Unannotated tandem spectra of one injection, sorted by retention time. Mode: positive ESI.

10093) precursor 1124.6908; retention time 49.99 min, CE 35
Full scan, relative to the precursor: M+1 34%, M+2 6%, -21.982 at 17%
995.590 79
1038.727 47
1065.643 450
1066.629 999
1067.618 64
1096.709 40
1105.663 97
1106.690 277

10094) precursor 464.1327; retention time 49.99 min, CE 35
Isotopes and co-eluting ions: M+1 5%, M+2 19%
192.019 59
193.064 300
194.169 287
195.116 999
196.084 57
207.174 80
208.199 310
209.093 729
210.960 192
227.022 48
260.175 43
433.746 53
445.504 284
446.492 61

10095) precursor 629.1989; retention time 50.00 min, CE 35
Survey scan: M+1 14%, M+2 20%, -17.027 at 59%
223.151 206
355.344 199
356.208 212
370.920 344
371.926 294
445.938 163
496.318 168
536.413 178
570.636 152
582.180 186
585.387 212
591.331 186
592.335 201
593.566 330
597.286 577
598.433 177
610.434 999
611.258 606

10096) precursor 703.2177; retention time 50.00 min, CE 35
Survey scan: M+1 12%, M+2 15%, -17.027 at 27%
223.054 202
297.053 305
341.029 412
342.073 206
355.244 310
356.126 273
370.934 561
371.942 391
429.042 999
430.133 829
444.903 881
445.949 808
567.050 187
612.984 704
666.382 682
667.435 897
684.517 363
685.308 851

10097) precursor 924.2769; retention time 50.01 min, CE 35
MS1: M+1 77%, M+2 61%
265.057 65
266.971 210
281.004 144
325.018 226
327.174 85
340.936 411
355.084 628
370.924 258
429.096 999
444.803 171
503.235 200
519.046 157
566.311 68
650.687 134
663.702 87
887.556 91
888.473 608
906.786 145

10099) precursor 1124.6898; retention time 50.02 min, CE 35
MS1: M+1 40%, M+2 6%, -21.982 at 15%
994.849 42
995.675 61
1065.694 429
1066.656 999
1067.665 61
1105.603 78
1106.653 267

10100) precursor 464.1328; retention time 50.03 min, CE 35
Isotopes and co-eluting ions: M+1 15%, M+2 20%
179.053 55
192.061 45
193.027 269
194.137 386
195.098 999
207.190 146
208.104 280
209.058 891
210.107 84
211.092 115
212.116 63
227.067 46
261.137 47
405.150 41
445.435 191
446.338 71
454.362 79
455.526 61

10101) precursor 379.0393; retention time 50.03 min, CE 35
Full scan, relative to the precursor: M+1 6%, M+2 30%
310.053 428
310.986 999

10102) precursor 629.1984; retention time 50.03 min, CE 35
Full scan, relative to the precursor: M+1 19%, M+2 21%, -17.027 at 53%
281.777 190
371.260 213
372.081 231
376.240 201
415.317 462
416.315 206
418.322 183
436.352 307
446.004 277
461.393 352
582.110 412
591.445 467
592.481 354
593.448 538
597.313 821
598.377 259
610.403 889
611.289 999

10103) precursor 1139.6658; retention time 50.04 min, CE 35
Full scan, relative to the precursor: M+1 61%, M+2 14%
1010.630 41
1081.566 999
1082.688 91
1121.590 364

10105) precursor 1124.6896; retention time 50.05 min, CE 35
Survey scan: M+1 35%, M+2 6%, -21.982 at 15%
994.606 40
995.601 62
1065.645 428
1066.632 999
1067.641 85
1105.699 95
1106.704 249

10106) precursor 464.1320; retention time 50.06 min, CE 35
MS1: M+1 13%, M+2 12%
192.215 72
193.062 381
194.020 275
195.021 999
207.087 196
208.164 358
209.044 827
210.194 108
211.112 72
226.958 79
445.407 214
446.734 48

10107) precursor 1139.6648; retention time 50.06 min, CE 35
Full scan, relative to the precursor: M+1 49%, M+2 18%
1081.577 999
1082.583 65
1121.609 368

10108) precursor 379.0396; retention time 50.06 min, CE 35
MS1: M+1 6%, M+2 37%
309.981 316
310.968 999

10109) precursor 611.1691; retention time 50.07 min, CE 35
195.086 142
196.164 62
236.221 59
365.236 57
366.221 89
367.330 45
369.264 112
397.240 415
398.233 930
399.172 118
435.388 41
436.232 69
437.199 120
448.179 428
449.181 999
450.255 163
578.274 300
579.383 72

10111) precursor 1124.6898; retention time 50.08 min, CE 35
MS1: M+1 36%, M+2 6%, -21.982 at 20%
994.627 48
995.679 88
1038.620 49
1065.817 594
1066.682 999
1067.598 78
1105.637 94
1106.670 289

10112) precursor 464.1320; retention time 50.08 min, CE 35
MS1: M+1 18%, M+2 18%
179.165 42
193.101 250
194.013 350
195.037 999
195.944 66
207.090 131
208.043 370
209.116 666
210.188 86
211.092 124
445.415 217
446.377 101
454.523 126

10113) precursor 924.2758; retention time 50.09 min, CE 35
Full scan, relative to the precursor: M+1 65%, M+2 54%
281.038 337
325.024 251
341.051 369
355.084 452
370.902 307
415.208 94
429.016 999
445.080 341
626.539 123
627.537 117
652.955 98
663.648 276
666.445 133
877.166 95
888.469 579
905.348 154
906.110 266
907.290 99

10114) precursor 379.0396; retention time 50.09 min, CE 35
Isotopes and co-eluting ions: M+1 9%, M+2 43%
310.014 340
310.994 999

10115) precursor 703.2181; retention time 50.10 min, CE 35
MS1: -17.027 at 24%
223.174 168
267.070 178
281.064 283
296.982 184
341.091 274
341.980 290
355.104 261
370.871 551
372.037 369
429.016 724
430.039 892
444.919 999
445.969 735
612.928 427
666.616 395
667.511 860
684.639 218
685.314 572

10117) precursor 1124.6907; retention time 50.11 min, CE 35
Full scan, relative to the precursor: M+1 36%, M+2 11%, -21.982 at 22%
994.703 52
995.606 76
1065.609 568
1066.614 999
1067.684 69
1105.640 146
1106.613 260

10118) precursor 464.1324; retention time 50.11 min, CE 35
179.079 41
192.221 55
193.165 333
194.049 279
195.090 999
196.083 61
206.998 183
208.031 352
209.007 887
210.037 84
211.084 236
213.008 46
225.913 43
226.889 105
445.469 220
446.535 87
454.428 69

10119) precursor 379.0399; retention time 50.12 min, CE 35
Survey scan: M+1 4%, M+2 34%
309.970 339
310.938 999

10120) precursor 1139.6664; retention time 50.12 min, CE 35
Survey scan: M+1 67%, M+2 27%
1081.582 999
1082.631 101
1121.603 362

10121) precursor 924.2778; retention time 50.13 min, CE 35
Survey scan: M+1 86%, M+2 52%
266.998 135
281.115 230
325.023 190
341.090 312
355.053 866
371.114 327
428.983 999
444.859 295
503.098 152
518.585 63
553.698 91
626.336 88
649.651 88
888.339 330
892.742 93
894.208 68
901.792 91
905.718 138

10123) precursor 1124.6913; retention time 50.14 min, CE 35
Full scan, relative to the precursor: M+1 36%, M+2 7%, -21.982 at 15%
995.668 73
1065.767 368
1066.662 999
1067.634 69
1096.745 42
1105.781 76
1106.698 271

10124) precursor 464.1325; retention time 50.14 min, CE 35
192.152 49
193.012 414
194.042 335
195.090 999
196.126 63
207.083 128
208.036 199
209.089 713
210.041 73
210.954 181
212.991 73
226.082 48
227.020 116
407.233 44
427.484 41
445.355 154
446.149 139
446.854 48

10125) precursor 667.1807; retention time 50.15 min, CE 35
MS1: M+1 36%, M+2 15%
267.165 118
311.384 195
325.132 174
341.047 455
429.020 999
443.107 118
518.572 182
554.446 122
606.562 158
609.327 216
610.151 218
621.314 193
631.221 568
633.232 192
648.407 835
649.395 397
650.734 177
651.602 249

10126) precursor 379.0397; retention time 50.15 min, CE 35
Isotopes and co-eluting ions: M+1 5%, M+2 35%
309.962 312
310.973 999

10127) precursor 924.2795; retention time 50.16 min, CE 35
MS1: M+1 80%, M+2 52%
266.787 161
281.086 253
324.871 251
341.100 539
355.143 999
370.969 251
428.976 999
502.963 229
518.888 416
626.443 173
664.326 206
853.506 195
866.178 141
887.824 571
888.584 521
905.408 194
906.500 398
908.845 194

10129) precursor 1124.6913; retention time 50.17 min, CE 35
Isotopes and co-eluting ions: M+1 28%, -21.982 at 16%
995.559 75
1038.625 40
1065.651 350
1066.622 999
1067.612 61
1096.611 50
1105.799 78
1106.651 242

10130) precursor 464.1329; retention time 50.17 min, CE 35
192.130 70
193.161 305
194.109 388
195.157 999
196.052 43
207.093 98
208.103 275
209.062 912
209.977 75
211.040 108
213.117 42
227.016 95
281.158 40
445.504 244
446.715 94
454.494 54

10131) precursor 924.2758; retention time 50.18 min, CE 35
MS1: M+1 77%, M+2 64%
267.020 99
281.001 208
325.182 184
327.290 85
341.162 357
355.201 516
370.883 305
428.975 999
444.851 287
723.749 125
810.558 104
853.846 208
878.611 77
887.799 216
888.480 413
901.666 76
905.709 183
906.582 88

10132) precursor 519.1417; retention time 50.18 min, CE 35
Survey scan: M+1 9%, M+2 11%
281.020 999
298.897 48
415.000 47
502.902 534

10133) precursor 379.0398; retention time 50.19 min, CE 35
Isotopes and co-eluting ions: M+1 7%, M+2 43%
310.131 383
311.015 999

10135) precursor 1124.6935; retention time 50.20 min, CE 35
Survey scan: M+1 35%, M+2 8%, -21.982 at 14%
994.653 42
995.652 75
1065.658 456
1066.645 999
1067.698 56
1105.663 103
1106.641 265

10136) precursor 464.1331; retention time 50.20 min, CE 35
192.143 65
193.156 257
194.039 351
195.101 999
207.114 172
208.064 221
209.080 632
210.207 90
210.983 134
226.916 63
445.451 104
446.454 88

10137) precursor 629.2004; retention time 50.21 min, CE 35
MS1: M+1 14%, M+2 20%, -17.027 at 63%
223.069 135
265.064 158
355.869 208
370.783 143
371.897 223
414.806 162
415.452 456
436.285 171
446.319 171
478.136 216
526.650 253
591.492 256
592.520 240
593.624 181
597.076 548
597.848 209
610.388 999
611.374 727

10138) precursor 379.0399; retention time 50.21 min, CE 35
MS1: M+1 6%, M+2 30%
309.990 346
310.958 999

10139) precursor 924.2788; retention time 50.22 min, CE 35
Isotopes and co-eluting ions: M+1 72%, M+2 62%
266.899 87
281.144 307
324.972 119
341.089 446
355.047 756
371.029 159
429.002 999
445.038 155
600.633 102
659.401 116
747.129 93
811.482 189
814.577 136
853.346 159
887.742 258
888.613 433
905.496 342
906.606 195

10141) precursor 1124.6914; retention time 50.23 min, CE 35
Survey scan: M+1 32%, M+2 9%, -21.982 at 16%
995.645 70
1065.648 386
1066.615 999
1067.639 79
1105.849 101
1106.689 242

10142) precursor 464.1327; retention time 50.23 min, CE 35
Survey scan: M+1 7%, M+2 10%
191.179 44
192.195 77
193.091 354
194.122 333
195.081 901
196.149 56
197.159 48
207.102 97
208.010 313
209.047 999
210.027 79
210.967 189
213.004 48
226.880 125
372.200 43
445.445 204
446.512 128
456.062 42

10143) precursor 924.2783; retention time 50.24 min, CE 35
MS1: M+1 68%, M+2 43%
281.178 185
324.922 338
341.091 572
355.076 607
370.965 331
429.022 999
444.955 145
502.784 399
518.835 117
587.025 115
627.704 121
645.538 167
811.474 118
836.926 108
888.507 586
905.445 362
906.310 225
907.351 140

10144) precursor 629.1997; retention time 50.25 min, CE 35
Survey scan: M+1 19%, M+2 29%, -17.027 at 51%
316.209 119
371.223 195
415.204 379
416.343 112
436.014 108
437.149 112
445.110 120
464.164 107
478.291 135
554.541 108
585.374 103
591.416 392
592.532 211
593.561 249
597.181 290
598.109 209
610.403 699
611.380 999

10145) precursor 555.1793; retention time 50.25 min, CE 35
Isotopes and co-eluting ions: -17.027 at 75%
426.896 454
453.035 257
457.997 492
461.461 255
469.488 247
490.049 184
490.800 295
499.213 231
528.247 348
534.032 708
534.941 485
536.398 374
537.353 551
538.219 437
540.027 411
543.021 883
543.755 244
548.599 999

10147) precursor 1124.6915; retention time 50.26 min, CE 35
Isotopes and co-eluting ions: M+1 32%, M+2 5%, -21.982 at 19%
994.617 57
995.694 85
1065.649 625
1066.619 999
1067.651 78
1105.640 142
1106.638 259

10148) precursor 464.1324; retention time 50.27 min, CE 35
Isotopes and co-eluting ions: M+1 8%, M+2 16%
179.056 41
192.051 55
192.967 392
193.974 274
195.056 999
208.230 242
209.099 922
210.109 48
211.070 211
212.960 65
427.327 40
445.490 176
446.326 102

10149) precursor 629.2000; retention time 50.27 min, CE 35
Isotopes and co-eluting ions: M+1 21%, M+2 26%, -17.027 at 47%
317.303 123
371.231 231
372.020 114
415.184 467
416.261 236
426.362 164
444.439 249
446.138 124
566.175 212
569.516 141
580.733 222
591.437 261
592.514 317
593.320 116
597.165 999
609.866 185
610.535 691
611.356 559

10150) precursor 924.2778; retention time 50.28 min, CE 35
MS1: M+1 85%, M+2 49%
266.947 155
281.198 239
325.126 136
341.079 373
354.693 187
355.300 415
371.087 146
429.039 999
444.959 413
500.540 109
502.753 189
626.655 98
643.545 105
650.611 185
663.606 194
888.501 936
905.578 299
906.649 313

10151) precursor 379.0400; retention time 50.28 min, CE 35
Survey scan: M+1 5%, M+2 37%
309.967 322
310.975 999

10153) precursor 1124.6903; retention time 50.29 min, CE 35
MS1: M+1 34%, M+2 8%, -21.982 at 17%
995.556 67
1065.577 305
1066.628 999
1067.712 65
1105.593 69
1106.676 251

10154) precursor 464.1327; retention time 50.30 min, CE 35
192.158 41
193.126 215
194.017 267
195.098 999
196.207 96
207.084 117
208.143 311
209.105 877
210.020 60
211.054 162
212.961 55
227.114 115
387.984 43
445.293 203
446.289 155
455.815 57

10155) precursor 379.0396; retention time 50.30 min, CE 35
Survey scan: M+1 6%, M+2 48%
309.977 337
310.977 999

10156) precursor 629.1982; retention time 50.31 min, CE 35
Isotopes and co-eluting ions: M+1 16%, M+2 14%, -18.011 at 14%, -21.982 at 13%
281.079 157
371.016 140
415.270 244
417.380 196
506.395 115
517.669 160
543.439 155
571.254 117
584.455 116
586.765 147
587.515 165
591.155 108
592.378 270
593.274 372
597.233 999
610.539 967
611.482 443
612.535 165

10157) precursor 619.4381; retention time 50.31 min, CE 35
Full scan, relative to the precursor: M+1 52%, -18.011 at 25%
203.164 142
225.191 169
352.232 508
353.263 297
379.459 154
407.358 419
526.352 454
527.357 384
535.612 144
539.280 174
559.460 155
583.330 314
587.257 392
590.403 318
600.551 485
601.495 999
602.470 188
603.313 132

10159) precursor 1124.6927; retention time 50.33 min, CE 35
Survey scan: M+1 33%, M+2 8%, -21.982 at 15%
994.695 45
995.658 67
1065.647 559
1066.635 999
1067.750 63
1105.631 132
1106.684 253

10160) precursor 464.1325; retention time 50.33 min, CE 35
193.091 309
194.091 249
195.097 999
207.149 141
208.045 276
209.015 921
210.190 106
211.001 87
212.236 48
212.977 50
226.920 151
403.255 42
427.383 51
445.470 192
446.463 41
454.462 44

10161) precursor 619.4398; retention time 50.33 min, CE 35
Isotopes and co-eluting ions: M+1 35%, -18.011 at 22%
352.080 351
353.390 367
377.349 162
391.311 136
393.343 147
425.228 152
526.395 144
527.497 208
539.382 160
545.222 151
558.151 145
560.871 149
573.503 230
583.499 314
590.518 156
600.708 671
601.591 999
603.366 216

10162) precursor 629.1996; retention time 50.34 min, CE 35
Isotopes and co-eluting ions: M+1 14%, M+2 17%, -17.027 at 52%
371.224 251
371.971 276
415.284 447
416.168 154
509.522 151
564.679 166
571.452 210
582.722 153
584.453 142
591.472 234
592.519 146
593.360 323
596.712 227
597.418 392
598.504 153
610.371 909
611.377 999
612.256 248

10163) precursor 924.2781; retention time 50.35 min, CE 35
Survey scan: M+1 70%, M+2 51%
267.088 104
281.131 201
311.370 87
325.113 233
341.123 345
355.163 999
370.948 351
429.037 861
444.854 384
502.889 148
627.702 139
663.999 130
807.295 128
853.582 113
866.981 90
888.506 611
905.564 221
906.391 275

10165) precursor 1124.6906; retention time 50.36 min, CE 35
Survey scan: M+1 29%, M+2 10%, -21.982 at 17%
995.574 65
1038.666 41
1065.673 445
1066.643 999
1067.568 60
1105.822 111
1106.685 233

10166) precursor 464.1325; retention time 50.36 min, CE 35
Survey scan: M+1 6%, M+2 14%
191.974 62
193.070 246
194.111 453
195.060 999
207.046 147
207.936 264
209.111 796
211.017 150
227.118 94
315.685 50
418.932 44
445.333 187
446.318 62
454.300 45

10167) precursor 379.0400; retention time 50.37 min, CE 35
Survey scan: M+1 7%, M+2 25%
310.122 438
311.036 999

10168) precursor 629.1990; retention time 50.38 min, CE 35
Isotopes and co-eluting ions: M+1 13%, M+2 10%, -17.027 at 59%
355.171 119
356.108 161
370.370 128
371.965 124
415.354 156
416.215 135
474.299 120
547.873 106
577.586 113
591.556 386
592.575 235
597.282 308
601.627 119
606.315 109
610.562 999
611.464 562
612.231 196
612.933 121

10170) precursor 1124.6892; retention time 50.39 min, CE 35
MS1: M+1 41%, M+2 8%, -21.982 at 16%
995.632 79
1065.747 427
1066.641 999
1067.707 56
1105.577 70
1106.620 274

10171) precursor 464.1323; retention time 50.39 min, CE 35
193.042 347
194.063 271
195.099 999
207.182 102
208.123 291
209.168 581
210.219 92
211.172 53
227.104 70
445.472 218
446.395 68
454.357 63

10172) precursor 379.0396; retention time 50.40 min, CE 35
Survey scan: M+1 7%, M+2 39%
309.992 311
311.064 999

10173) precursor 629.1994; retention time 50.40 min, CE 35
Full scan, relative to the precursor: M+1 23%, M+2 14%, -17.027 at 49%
309.227 230
328.382 116
371.158 219
413.452 113
415.055 147
416.502 139
553.239 119
555.761 216
581.781 134
582.551 116
583.285 129
591.282 304
592.408 301
593.281 287
597.416 249
603.018 161
610.636 786
611.435 999

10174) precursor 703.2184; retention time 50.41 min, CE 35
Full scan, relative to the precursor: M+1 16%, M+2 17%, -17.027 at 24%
264.982 84
267.107 127
281.151 221
341.057 140
355.087 234
370.962 364
371.943 179
428.963 773
430.024 502
444.982 469
446.021 356
503.182 164
612.993 652
666.587 427
667.533 393
684.565 319
685.401 999
686.350 266

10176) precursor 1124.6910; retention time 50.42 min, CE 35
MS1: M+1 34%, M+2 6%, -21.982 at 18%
995.545 81
1038.663 43
1065.736 402
1066.656 999
1067.679 52
1105.699 76
1106.658 269

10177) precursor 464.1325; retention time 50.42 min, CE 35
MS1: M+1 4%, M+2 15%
179.208 48
192.163 49
193.064 245
193.979 420
195.095 999
196.991 81
207.092 147
208.156 322
209.138 739
210.078 81
210.958 161
212.987 85
226.952 97
371.742 65
445.506 214

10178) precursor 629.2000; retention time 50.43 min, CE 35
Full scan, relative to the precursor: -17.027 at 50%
343.009 172
415.128 190
436.224 120
445.414 172
504.482 132
550.552 189
554.548 142
583.019 208
585.197 182
591.299 370
592.346 226
593.284 351
597.338 415
600.425 240
601.332 188
610.430 999
611.395 954
612.240 158

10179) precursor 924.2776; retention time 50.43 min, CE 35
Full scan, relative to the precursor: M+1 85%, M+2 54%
267.153 117
281.127 251
325.059 134
341.101 117
355.107 449
370.920 173
429.069 999
444.920 172
502.789 93
503.485 84
518.625 74
572.420 64
849.003 74
856.861 65
888.053 316
888.787 242
905.807 199
906.871 57

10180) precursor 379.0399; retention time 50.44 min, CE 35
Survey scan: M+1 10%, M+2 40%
310.125 412
311.023 999

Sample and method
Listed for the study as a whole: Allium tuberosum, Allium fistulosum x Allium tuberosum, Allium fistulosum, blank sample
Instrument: LTQ-FT (Thermo Fisher Scientific)
Run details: cultivar: Nissatonegi; organism: Allium fistulosum; tissue: leaf
Title: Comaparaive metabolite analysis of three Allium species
